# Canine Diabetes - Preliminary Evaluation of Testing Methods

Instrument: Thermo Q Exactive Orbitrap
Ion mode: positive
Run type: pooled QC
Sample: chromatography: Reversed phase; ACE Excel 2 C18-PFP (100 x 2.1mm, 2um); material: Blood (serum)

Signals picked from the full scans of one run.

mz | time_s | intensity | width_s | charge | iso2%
189.1018 | 410 | 9.6e5 | 2 | 1 | -
238.0381 | 410 | 4.6e5 | 2 | 1 | -
204.1226 | 410 | 4.0e5 | 2 | 1 | -
119.5228 | 410 | 3.0e5 | 2 | - | -
149.0413 | 410 | 2.7e5 | 2 | - | -
89.5067 | 411 | 8.2e5 | 8 | - | -
180.1015 | 413 | 3.6e5 | 2 | 1 | -
99.0138 | 413 | 3.1e5 | 34 | - | -
122.0963 | 413 | 2.5e5 | 6 | - | -
210.1120 | 413 | 2.2e5 | 9 | 1 | -
221.0915 | 414 | 4.0e5 | 3 | 1 | -
213.0979 | 414 | 2.1e5 | 2 | - | -
111.0437 | 414 | 3.6e5 | 2 | 1 | -
203.0909 | 415 | 1.0e6 | 2 | 1 | -
220.1175 | 415 | 7.4e5 | 2 | 1 | -
141.5359 | 415 | 6.8e5 | 2 | - | -
225.0728 | 415 | 6.2e5 | 2 | 1 | -
162.0490 | 415 | 4.8e5 | 2 | 2 | -
150.5412 | 415 | 3.4e5 | 2 | 2 | -
129.0546 | 415 | 2.9e5 | 3 | 1 | -
149.0595 | 415 | 2.6e5 | 2 | - | -
248.1487 | 415 | 2.5e5 | 2 | - | -
158.9610 | 416 | 1.0e6 | 157 | - | -
212.2060 | 416 | 3.4e5 | 11 | - | -
89.5067 | 416 | 8.0e5 | 2 | - | -
183.0989 | 416 | 4.7e5 | 2 | 1 | -
143.1065 | 416 | 3.5e5 | 3 | 1 | -
230.1858 | 417 | 5.9e5 | 2 | 1 | -
127.0752 | 417 | 3.2e5 | 3 | 1 | -
173.0806 | 417 | 2.7e5 | 2 | 1 | -
231.1333 | 418 | 3.4e5 | 2 | 1 | -
189.1018 | 418 | 6.1e5 | 2 | 1 | -
311.1229 | 418 | 2.6e5 | 2 | 1 | -
130.0650 | 418 | 3.7e5 | 3 | - | -
261.1436 | 418 | 2.6e5 | 2 | 1 | -
261.0119 | 419 | 1.1e6 | 1 | 1 | 35
151.0396 | 419 | 9.7e5 | 2 | 2 | -
271.0407 | 419 | 8.9e5 | 2 | 1 | -
241.0713 | 419 | 3.2e5 | 1 | 2 | -
159.0256 | 419 | 3.1e5 | 2 | 2 | -
